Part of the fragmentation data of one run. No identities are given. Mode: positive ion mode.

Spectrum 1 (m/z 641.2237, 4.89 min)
563.191 -- 999
503.170 -- 668
531.165 -- 590
549.177 -- 425
545.181 -- 371
485.159 -- 341
393.096 -- 337
471.142 -- 255
564.194 -- 180
581.197 -- 177
513.155 -- 174
453.131 -- 131
504.173 -- 129
591.185 -- 126
455.137 -- 123
532.169 -- 121
439.103 -- 116
125.060 -- 98
163.039 -- 86
179.069 -- 80
379.082 -- 79
486.166 -- 48

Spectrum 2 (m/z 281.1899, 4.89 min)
281.190 -- 999
225.127 -- 958
211.112 -- 831
239.143 -- 543
173.096 -- 491
199.112 -- 428
95.086 -- 370
197.096 -- 367
187.112 -- 307
109.101 -- 249
197.132 -- 225
161.096 -- 201
185.096 -- 178
133.101 -- 175
83.086 -- 162
238.135 -- 146
69.070 -- 143
107.086 -- 142
213.127 -- 139
147.080 -- 138
226.131 -- 132
55.055 -- 124

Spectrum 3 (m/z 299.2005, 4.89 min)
199.112 -- 999
147.080 -- 818
213.127 -- 593
211.112 -- 559
173.096 -- 446
201.127 -- 405
187.112 -- 384
225.127 -- 271
281.190 -- 262
299.200 -- 235
83.086 -- 170
184.088 -- 157
60.045 -- 147
239.143 -- 143
85.065 -- 142
57.071 -- 140
197.096 -- 123
215.143 -- 121
55.055 -- 115
161.096 -- 113
159.080 -- 111
95.086 -- 111

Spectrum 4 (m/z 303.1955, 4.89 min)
303.195 -- 999
149.060 -- 454
163.075 -- 62
123.117 -- 32
147.080 -- 24
285.184 -- 24
150.063 -- 22
288.061 -- 22
107.049 -- 17
159.081 -- 15

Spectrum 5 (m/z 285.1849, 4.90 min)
285.185 -- 999
270.161 -- 847
201.091 -- 473
149.060 -- 440
189.091 -- 404
215.107 -- 242
229.122 -- 170
203.107 -- 153
69.070 -- 142
175.075 -- 130
187.075 -- 126
217.122 -- 111
271.165 -- 98
255.138 -- 92
83.086 -- 83
97.101 -- 76
55.055 -- 72
267.174 -- 71
243.174 -- 60
159.080 -- 58
241.159 -- 55
171.080 -- 54

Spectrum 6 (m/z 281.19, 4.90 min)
225.127 -- 999
211.112 -- 881
281.190 -- 806
239.143 -- 512
199.112 -- 483
173.096 -- 480
95.086 -- 438
197.096 -- 420
212.115 -- 315
226.131 -- 296
187.112 -- 291
109.101 -- 273
197.132 -- 228
185.096 -- 208
161.096 -- 193
69.070 -- 170
240.146 -- 169
55.055 -- 163
133.101 -- 162
238.135 -- 155
147.080 -- 155
83.086 -- 149

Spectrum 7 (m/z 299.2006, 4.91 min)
199.112 -- 999
147.080 -- 889
211.112 -- 589
213.127 -- 531
173.096 -- 443
201.127 -- 434
187.112 -- 408
200.115 -- 254
225.127 -- 240
281.190 -- 237
299.201 -- 223
212.115 -- 197
83.086 -- 172
239.143 -- 170
214.131 -- 170
148.084 -- 168
184.088 -- 163
185.095 -- 150
85.065 -- 150
55.055 -- 141
57.071 -- 134
95.086 -- 132

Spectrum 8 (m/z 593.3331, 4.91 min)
229.120 -- 999
161.057 -- 479
329.172 -- 369
311.161 -- 147
261.110 -- 118
193.084 -- 87
429.222 -- 66
395.217 -- 64
149.057 -- 55
245.115 -- 55
189.089 -- 36
327.192 -- 32
114.092 -- 32
230.123 -- 31

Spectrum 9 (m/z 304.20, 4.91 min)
149.060 -- 999
304.199 -- 647
150.063 -- 159
163.075 -- 159
123.117 -- 60
147.080 -- 50
107.049 -- 41
64.054 -- 40
285.185 -- 35

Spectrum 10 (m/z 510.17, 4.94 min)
121.065 -- 999
449.142 -- 438
122.068 -- 411
433.148 -- 209
421.148 -- 181
313.090 -- 168
190.086 -- 160
477.138 -- 160
285.096 -- 158
450.145 -- 157
165.055 -- 154
284.092 -- 101
191.090 -- 100
312.087 -- 100
303.106 -- 93
431.132 -- 87
166.058 -- 72
434.154 -- 68
302.102 -- 61
478.140 -- 59
405.154 -- 59
422.150 -- 57

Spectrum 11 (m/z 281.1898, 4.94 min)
281.190 -- 999
225.127 -- 975
211.112 -- 838
199.112 -- 579
64.084 -- 523
95.086 -- 513
173.096 -- 451
239.143 -- 442
197.096 -- 376
187.111 -- 364
109.101 -- 363
83.086 -- 266
185.096 -- 264
69.070 -- 256
161.096 -- 247
67.055 -- 228
55.055 -- 224
197.132 -- 221
81.071 -- 191
133.101 -- 188
107.086 -- 181
212.116 -- 168

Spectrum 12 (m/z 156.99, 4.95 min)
115.964 -- 999
125.002 -- 461
74.938 -- 306
106.992 -- 304
133.975 -- 228
97.008 -- 140
92.948 -- 104
78.997 -- 42

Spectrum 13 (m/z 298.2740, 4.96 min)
280.263 -- 999
81.070 -- 709
95.086 -- 658
67.055 -- 559
69.070 -- 447
250.253 -- 376
93.070 -- 371
83.086 -- 319
109.101 -- 314
107.086 -- 258
79.055 -- 247
91.055 -- 234
262.252 -- 220
56.050 -- 219
55.055 -- 215
82.066 -- 203
57.070 -- 200
97.101 -- 191
121.101 -- 191
281.266 -- 163
105.070 -- 155
199.112 -- 154

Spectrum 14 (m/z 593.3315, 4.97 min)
161.057 -- 999
229.119 -- 750
193.083 -- 472
329.172 -- 430
261.109 -- 395
64.052 -- 296
259.131 -- 247
64.049 -- 193
189.088 -- 181
261.145 -- 179
293.135 -- 132
203.104 -- 84
311.161 -- 75
175.073 -- 74
245.115 -- 74
135.042 -- 74
243.136 -- 73
123.043 -- 71
327.193 -- 70
106.039 -- 56
277.142 -- 55
175.110 -- 51

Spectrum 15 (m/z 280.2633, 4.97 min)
280.263 -- 999
81.070 -- 590
95.086 -- 573
67.055 -- 490
69.070 -- 377
250.252 -- 271
93.070 -- 251
79.055 -- 248
109.101 -- 243
83.086 -- 230
55.055 -- 198
82.066 -- 193
262.253 -- 182
56.050 -- 179
121.101 -- 143
119.086 -- 138
57.071 -- 134
107.086 -- 125
91.054 -- 123
97.101 -- 118
105.070 -- 113
58.029 -- 112

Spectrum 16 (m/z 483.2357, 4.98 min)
229.120 -- 999
303.157 -- 223
483.236 -- 159
230.123 -- 112
187.109 -- 91
247.131 -- 69
107.086 -- 55
147.117 -- 48
215.104 -- 46

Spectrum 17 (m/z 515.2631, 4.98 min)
515.262 -- 999
487.267 -- 89
308.164 -- 17
107.086 -- 14
188.967 -- 13
202.023 -- 12
125.872 -- 12

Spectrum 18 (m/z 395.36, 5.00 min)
197.201 -- 999
98.097 -- 567
377.352 -- 421
395.363 -- 340
311.117 -- 318
182.154 -- 113
378.356 -- 77
198.204 -- 73
180.174 -- 62
312.120 -- 54
198.185 -- 48
163.148 -- 36

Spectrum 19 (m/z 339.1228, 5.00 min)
289.085 -- 999
306.088 -- 597
231.080 -- 563
321.112 -- 427
135.044 -- 407
177.054 -- 395
259.075 -- 347
263.107 -- 321
149.059 -- 273
261.091 -- 268
55.019 -- 268
131.049 -- 256
291.101 -- 243
189.091 -- 238
157.065 -- 232
292.073 -- 215
199.075 -- 211
161.060 -- 195
103.054 -- 179
248.083 -- 145
185.059 -- 144
276.077 -- 140

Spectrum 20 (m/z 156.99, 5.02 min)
115.964 -- 999
125.002 -- 410
74.938 -- 292
106.992 -- 257
133.974 -- 229
97.008 -- 124
92.948 -- 106
78.997 -- 46

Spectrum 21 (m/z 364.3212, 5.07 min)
91.055 -- 999
256.263 -- 550
272.258 -- 326
364.320 -- 273
242.248 -- 117
88.076 -- 79
118.086 -- 64
102.092 -- 51
92.058 -- 41
254.248 -- 40
257.267 -- 35

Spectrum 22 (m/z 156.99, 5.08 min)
115.964 -- 999
125.003 -- 383
74.938 -- 294
106.992 -- 258
133.975 -- 240
97.008 -- 111
92.948 -- 108
78.998 -- 45

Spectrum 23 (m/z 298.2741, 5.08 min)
280.263 -- 999
95.086 -- 594
81.070 -- 583
67.055 -- 524
69.070 -- 499
250.253 -- 396
83.086 -- 380
79.055 -- 316
109.101 -- 289
93.070 -- 278
55.055 -- 271
56.050 -- 263
121.101 -- 243
262.252 -- 242
97.101 -- 228
107.086 -- 200
82.066 -- 183
105.070 -- 177
57.070 -- 177
91.055 -- 165
100.076 -- 151
119.086 -- 133

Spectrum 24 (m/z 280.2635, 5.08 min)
280.263 -- 999
95.086 -- 559
81.070 -- 553
67.055 -- 516
69.070 -- 434
83.086 -- 327
250.253 -- 270
109.101 -- 258
93.070 -- 255
55.055 -- 244
79.055 -- 217
56.050 -- 199
262.253 -- 178
57.071 -- 177
82.066 -- 176
91.054 -- 173
97.102 -- 164
211.111 -- 142
100.076 -- 140
107.086 -- 126
105.070 -- 120
60.045 -- 116

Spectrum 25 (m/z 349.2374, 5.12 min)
145.101 -- 999
95.086 -- 829
81.070 -- 820
133.102 -- 698
119.086 -- 672
67.055 -- 619
107.086 -- 616
159.117 -- 607
147.116 -- 595
105.070 -- 592
93.070 -- 560
131.086 -- 512
79.055 -- 474
57.034 -- 456
69.070 -- 417
91.055 -- 389
257.190 -- 367
109.101 -- 346
275.201 -- 340
55.055 -- 339
173.132 -- 333
121.101 -- 330

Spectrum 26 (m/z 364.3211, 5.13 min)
91.055 -- 999
256.263 -- 521
272.258 -- 360
364.320 -- 324
242.247 -- 113
88.076 -- 87
257.267 -- 62
118.087 -- 59
102.092 -- 47
57.071 -- 45

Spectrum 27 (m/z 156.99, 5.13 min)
115.964 -- 999
125.003 -- 335
74.938 -- 305
133.975 -- 242
106.992 -- 216
92.948 -- 106
97.008 -- 96
78.997 -- 37

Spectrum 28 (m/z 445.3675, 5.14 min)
95.086 -- 999
121.101 -- 712
107.086 -- 550
147.117 -- 531
81.070 -- 524
109.102 -- 516
135.117 -- 492
201.163 -- 477
145.101 -- 440
191.179 -- 428
161.132 -- 418
189.164 -- 406
119.085 -- 402
187.147 -- 397
175.148 -- 366
163.148 -- 366
123.117 -- 361
105.070 -- 353
149.133 -- 286
133.101 -- 268
159.117 -- 265
69.071 -- 247

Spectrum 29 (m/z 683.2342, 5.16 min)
547.159 -- 999
563.189 -- 686
531.166 -- 417
549.177 -- 310
503.171 -- 309
487.137 -- 305
581.203 -- 291
545.179 -- 274
513.157 -- 236
591.188 -- 218
505.146 -- 208
573.173 -- 169
564.191 -- 159
459.141 -- 155
519.163 -- 136
548.164 -- 134
165.054 -- 132
471.142 -- 127
485.158 -- 125
453.129 -- 73
393.093 -- 68
455.133 -- 67

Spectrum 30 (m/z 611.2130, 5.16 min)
473.159 -- 999
381.097 -- 266
533.181 -- 218
455.149 -- 206
363.085 -- 197
515.171 -- 185
474.162 -- 168
445.163 -- 72
81.070 -- 64

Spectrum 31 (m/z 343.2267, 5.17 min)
147.117 -- 999
145.101 -- 789
343.226 -- 739
265.195 -- 407
119.086 -- 391
283.206 -- 313
159.116 -- 197
173.133 -- 167
161.132 -- 150
109.101 -- 139
95.086 -- 123
240.233 -- 122
225.163 -- 121
133.101 -- 115
135.080 -- 108
211.148 -- 96
171.117 -- 95
143.086 -- 93
105.070 -- 89
121.101 -- 87
107.086 -- 85
209.132 -- 79

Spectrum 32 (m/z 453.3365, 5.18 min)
283.205 -- 999
147.117 -- 373
109.101 -- 335
159.116 -- 252
107.086 -- 237
95.086 -- 206
119.086 -- 182
161.132 -- 170
145.101 -- 170
173.133 -- 166
121.101 -- 164
69.070 -- 158
265.195 -- 152
133.101 -- 143
284.209 -- 135
81.070 -- 122
135.117 -- 120
171.117 -- 115
123.117 -- 114
187.148 -- 107
105.070 -- 105
93.070 -- 99

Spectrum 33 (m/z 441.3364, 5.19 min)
95.086 -- 999
137.132 -- 992
81.070 -- 668
109.101 -- 471
123.117 -- 431
121.101 -- 206
215.143 -- 192
135.117 -- 167
69.070 -- 154
149.132 -- 144
83.086 -- 143
199.148 -- 143
85.065 -- 132
147.117 -- 131
173.132 -- 123
187.148 -- 123
159.117 -- 120
107.086 -- 120
161.132 -- 118
223.132 -- 111
177.127 -- 109
185.132 -- 109

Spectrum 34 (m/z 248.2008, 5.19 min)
105.070 -- 999
122.096 -- 454
57.071 -- 213
248.201 -- 68
106.073 -- 58
127.112 -- 34
109.101 -- 33

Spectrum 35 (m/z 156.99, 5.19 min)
115.964 -- 999
125.003 -- 356
74.938 -- 300
133.975 -- 235
106.992 -- 226
92.948 -- 105
97.008 -- 97
78.997 -- 41

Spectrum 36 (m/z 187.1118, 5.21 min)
187.112 -- 999
159.080 -- 463
172.088 -- 322
158.073 -- 230
159.117 -- 180
131.086 -- 180
145.065 -- 72
169.101 -- 58
55.935 -- 45
145.101 -- 43
88.022 -- 38
141.070 -- 37
119.975 -- 34
79.055 -- 34
105.935 -- 32
160.084 -- 32
163.940 -- 32
146.073 -- 31
173.092 -- 27
128.951 -- 25
119.086 -- 22
154.078 -- 20

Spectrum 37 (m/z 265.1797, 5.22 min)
73.029 -- 999
171.117 -- 728
105.070 -- 595
119.086 -- 583
173.132 -- 541
159.117 -- 504
163.112 -- 500
187.148 -- 475
193.159 -- 464
207.138 -- 409
175.148 -- 397
145.101 -- 389
229.159 -- 350
211.148 -- 234
189.127 -- 229
131.086 -- 228
196.125 -- 219
183.117 -- 201
185.132 -- 183
143.085 -- 174
169.101 -- 145
55.019 -- 101

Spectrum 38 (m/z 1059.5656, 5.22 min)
287.162 -- 999
541.278 -- 959
215.104 -- 148
542.281 -- 132
257.151 -- 120
511.267 -- 117
277.105 -- 91
288.165 -- 80
361.199 -- 37
269.151 -- 36
125.057 -- 32
229.159 -- 31

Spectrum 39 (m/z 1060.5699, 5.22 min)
287.162 -- 999
541.278 -- 799
542.281 -- 371
288.165 -- 217
215.104 -- 146
257.151 -- 117
511.267 -- 115
277.105 -- 100
512.270 -- 48
361.200 -- 41
125.057 -- 36
543.283 -- 36
269.151 -- 32
163.112 -- 30

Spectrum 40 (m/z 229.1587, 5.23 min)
171.117 -- 999
229.159 -- 739
187.148 -- 445
185.132 -- 427
211.148 -- 375
169.101 -- 313
143.085 -- 293
173.132 -- 273
196.125 -- 253
183.117 -- 219
186.140 -- 171
157.101 -- 159
145.101 -- 150
159.117 -- 134
172.121 -- 114
156.093 -- 111
170.108 -- 81
173.096 -- 77
155.085 -- 77
105.070 -- 76
119.086 -- 66
131.086 -- 53

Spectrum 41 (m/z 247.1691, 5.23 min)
171.117 -- 999
159.117 -- 855
173.132 -- 647
189.127 -- 611
229.159 -- 499
145.101 -- 446
73.029 -- 424
211.148 -- 362
143.085 -- 357
187.148 -- 343
169.101 -- 306
119.086 -- 305
55.019 -- 293
175.148 -- 276
183.117 -- 271
105.070 -- 271
196.125 -- 270
185.132 -- 268
247.169 -- 226
157.101 -- 173
131.086 -- 165
163.111 -- 155

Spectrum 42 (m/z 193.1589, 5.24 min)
193.159 -- 999
119.086 -- 353
175.148 -- 280
149.133 -- 193
111.081 -- 167
133.101 -- 136
95.086 -- 114
81.071 -- 85
105.070 -- 80
137.096 -- 79
93.070 -- 76
107.086 -- 62
135.117 -- 57
132.089 -- 45
121.101 -- 41
109.102 -- 39
147.117 -- 24
176.152 -- 23
123.117 -- 23
120.089 -- 22
55.055 -- 21
83.086 -- 21

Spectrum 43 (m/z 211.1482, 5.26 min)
211.148 -- 999
196.125 -- 608
183.117 -- 356
169.101 -- 330
170.109 -- 170
182.109 -- 75
197.128 -- 72
155.085 -- 69
181.101 -- 58
119.957 -- 36
184.121 -- 35
156.093 -- 34
119.086 -- 33
157.101 -- 24
171.114 -- 23
55.055 -- 22
91.055 -- 21

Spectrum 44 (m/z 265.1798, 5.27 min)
73.029 -- 999
171.117 -- 658
163.112 -- 541
173.132 -- 515
105.070 -- 505
119.086 -- 489
159.117 -- 439
145.101 -- 360
187.148 -- 357
193.159 -- 338
175.148 -- 333
207.138 -- 291
229.159 -- 243
131.085 -- 225
196.125 -- 220
183.116 -- 179
189.128 -- 177
211.148 -- 163
143.085 -- 160
185.133 -- 156
169.101 -- 149
55.019 -- 124

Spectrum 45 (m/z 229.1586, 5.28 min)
171.117 -- 999
229.159 -- 834
185.132 -- 639
211.148 -- 541
169.101 -- 447
187.148 -- 437
173.132 -- 421
183.117 -- 310
196.124 -- 300
143.085 -- 279
157.101 -- 232
145.101 -- 222
186.140 -- 212
159.117 -- 170
109.101 -- 155
156.093 -- 151
105.070 -- 136
155.085 -- 132
170.108 -- 122
119.086 -- 116
172.120 -- 105
199.148 -- 87

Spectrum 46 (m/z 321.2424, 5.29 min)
151.112 -- 999
303.232 -- 909
57.071 -- 893
95.086 -- 203
139.112 -- 188
165.127 -- 167
304.235 -- 138
201.164 -- 129
219.174 -- 115
285.221 -- 113
85.065 -- 99
145.101 -- 99
203.142 -- 90
161.133 -- 88
229.159 -- 88
133.102 -- 88
105.070 -- 83
119.086 -- 80
81.070 -- 79
163.113 -- 77
113.096 -- 46
107.086 -- 45

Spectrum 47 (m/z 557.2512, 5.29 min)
121.065 -- 999
114.091 -- 346
309.040 -- 273
127.961 -- 271
119.086 -- 269
192.800 -- 262
309.807 -- 258

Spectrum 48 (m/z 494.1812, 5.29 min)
298.107 -- 999
299.110 -- 360
121.065 -- 211
178.050 -- 184
136.076 -- 103
163.039 -- 75
300.113 -- 35

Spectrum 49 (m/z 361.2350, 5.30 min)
343.224 -- 999
361.235 -- 351
344.227 -- 133

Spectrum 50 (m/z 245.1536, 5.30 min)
119.086 -- 999
147.117 -- 952
71.013 -- 678
175.148 -- 354
105.070 -- 200
199.148 -- 149
143.085 -- 142
227.143 -- 130
245.153 -- 111
173.132 -- 96
95.086 -- 86
157.101 -- 85
148.120 -- 80
107.086 -- 75
133.101 -- 67
120.089 -- 63
145.101 -- 48
81.070 -- 48
176.151 -- 47
163.112 -- 45
159.117 -- 45
93.070 -- 44

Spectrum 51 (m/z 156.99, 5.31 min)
115.964 -- 999
74.938 -- 289
125.003 -- 263
133.975 -- 225
106.992 -- 189
92.948 -- 103
97.008 -- 84

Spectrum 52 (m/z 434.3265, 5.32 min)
60.045 -- 999
121.065 -- 352
180.102 -- 181
280.264 -- 153
95.086 -- 139
298.274 -- 99
109.102 -- 98
81.070 -- 94
181.086 -- 86
69.070 -- 81
93.070 -- 78
98.985 -- 77
107.086 -- 76
67.055 -- 75
121.101 -- 72
105.070 -- 55
72.045 -- 51
83.086 -- 50
114.092 -- 50
182.089 -- 48
216.114 -- 46
119.086 -- 45

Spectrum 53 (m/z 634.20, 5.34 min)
634.197 -- 999
463.100 -- 211
464.104 -- 71
114.092 -- 13
601.167 -- 12
95.086 -- 12
53.982 -- 10
50.949 -- 9
64.948 -- 9

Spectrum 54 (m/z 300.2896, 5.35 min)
300.289 -- 999
104.071 -- 553
58.066 -- 355
57.071 -- 150
71.086 -- 120
282.279 -- 98
85.102 -- 62
252.269 -- 47
56.050 -- 40
95.086 -- 39
264.268 -- 38
69.070 -- 30
102.055 -- 25
81.070 -- 22
285.072 -- 21

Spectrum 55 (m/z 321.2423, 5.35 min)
151.111 -- 999
303.232 -- 970
57.071 -- 893
95.086 -- 221
219.174 -- 206
165.128 -- 171
85.065 -- 154
62.061 -- 145
201.163 -- 91
229.159 -- 91
139.111 -- 89
147.117 -- 88
285.221 -- 83
119.086 -- 81
145.101 -- 75
159.116 -- 74
121.101 -- 73
211.148 -- 73
163.112 -- 71
81.070 -- 69
123.117 -- 61
261.221 -- 60

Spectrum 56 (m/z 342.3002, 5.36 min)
60.045 -- 999
88.076 -- 658
280.263 -- 160
95.086 -- 117
81.070 -- 93
69.070 -- 86
298.274 -- 77
63.962 -- 75
67.055 -- 71
83.086 -- 67
109.101 -- 58
121.101 -- 48
262.253 -- 47
97.102 -- 46
119.086 -- 41
107.086 -- 38
250.252 -- 37
93.070 -- 36
86.060 -- 36
56.050 -- 32
79.055 -- 32

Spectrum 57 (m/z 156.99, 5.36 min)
115.964 -- 999
74.938 -- 283
125.003 -- 283
133.975 -- 228
106.992 -- 185
92.948 -- 94
97.008 -- 80
78.998 -- 31

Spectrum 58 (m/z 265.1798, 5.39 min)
73.029 -- 999
171.117 -- 626
119.086 -- 559
105.070 -- 555
173.132 -- 534
163.112 -- 479
187.148 -- 469
159.117 -- 468
193.159 -- 428
207.138 -- 360
145.101 -- 338
175.148 -- 336
229.158 -- 324
131.086 -- 250
183.117 -- 233
189.127 -- 195
196.125 -- 195
211.148 -- 188
143.085 -- 182
169.101 -- 149
185.132 -- 148
81.070 -- 124

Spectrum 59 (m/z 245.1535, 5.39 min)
119.086 -- 999
147.117 -- 762
71.013 -- 703
175.148 -- 359
105.070 -- 189
143.085 -- 172
199.148 -- 160
227.143 -- 118
173.132 -- 105
157.101 -- 93
245.153 -- 85
95.086 -- 75
133.101 -- 72
120.089 -- 71
148.120 -- 67
107.086 -- 62
81.070 -- 53
145.101 -- 48
176.151 -- 43
159.117 -- 40
163.111 -- 40
217.158 -- 40

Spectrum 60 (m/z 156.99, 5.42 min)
115.964 -- 999
74.938 -- 290
125.003 -- 275
133.975 -- 224
106.992 -- 176
92.948 -- 118
97.008 -- 82
78.997 -- 34

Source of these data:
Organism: Euphorbiaceae
MS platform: Q-Exactive Plus
Preparation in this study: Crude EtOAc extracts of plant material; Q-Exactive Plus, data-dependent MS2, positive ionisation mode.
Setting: New Caledonia
Method: Q-Exactive Plus, ddMS2, positive mode
Material: plant crude extract
Extract: ethyl acetate
Title: New Caledonian Euphorbiaceae part1
Keywords: euphorbiaceae, new-caledonia
